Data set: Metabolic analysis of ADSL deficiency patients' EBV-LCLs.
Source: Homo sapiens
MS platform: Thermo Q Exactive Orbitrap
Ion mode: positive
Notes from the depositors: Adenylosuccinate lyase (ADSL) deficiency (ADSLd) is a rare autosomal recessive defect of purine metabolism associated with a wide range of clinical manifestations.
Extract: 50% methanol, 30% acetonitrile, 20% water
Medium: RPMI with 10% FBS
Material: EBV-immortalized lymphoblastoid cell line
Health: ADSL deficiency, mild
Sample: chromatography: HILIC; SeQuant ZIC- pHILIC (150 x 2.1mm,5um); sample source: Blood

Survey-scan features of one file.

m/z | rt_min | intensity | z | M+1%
242.284 | 23.00 | 7.4e4 | - | -
139.050 | 23.08 | 1.2e5 | - | -
315.300 | 23.13 | 1.0e5 | - | -
139.050 | 23.15 | 1.0e5 | - | -
183.078 | 23.19 | 7.2e4 | - | -
365.280 | 23.23 | 8.4e4 | - | -
139.050 | 23.30 | 1.2e5 | - | -
214.253 | 23.30 | 1.1e5 | - | -
329.280 | 23.36 | 7.8e4 | - | -
231.134 | 23.36 | 7.5e4 | - | -
150.128 | 23.38 | 7.7e4 | - | -
139.050 | 23.44 | 1.2e5 | - | -
98.984 | 23.49 | 3.3e5 | - | -
332.331 | 23.63 | 2.1e5 | - | -
98.984 | 23.78 | 3.4e5 | - | -
139.050 | 23.78 | 1.0e5 | - | -
305.303 | 23.83 | 5.0e5 | - | -
189.997 | 23.85 | 7.2e4 | - | -
139.050 | 23.87 | 1.1e5 | - | -
98.984 | 23.93 | 3.2e5 | - | -
212.085 | 24.04 | 1.1e5 | - | -
139.050 | 24.06 | 1.0e5 | - | -
164.107 | 24.10 | 7.2e4 | - | -
139.050 | 24.27 | 1.1e5 | - | -
139.050 | 24.36 | 1.0e5 | - | -
98.984 | 24.44 | 3.2e5 | - | -
89.079 | 24.46 | 7.4e4 | - | -
98.984 | 24.52 | 3.4e5 | - | -
139.050 | 24.52 | 1.1e5 | - | -
98.984 | 24.61 | 3.3e5 | - | -
333.189 | 24.61 | 7.9e4 | - | -
212.085 | 24.65 | 1.1e5 | - | -
98.984 | 24.86 | 3.1e5 | - | -
98.984 | 24.93 | 3.0e5 | - | -
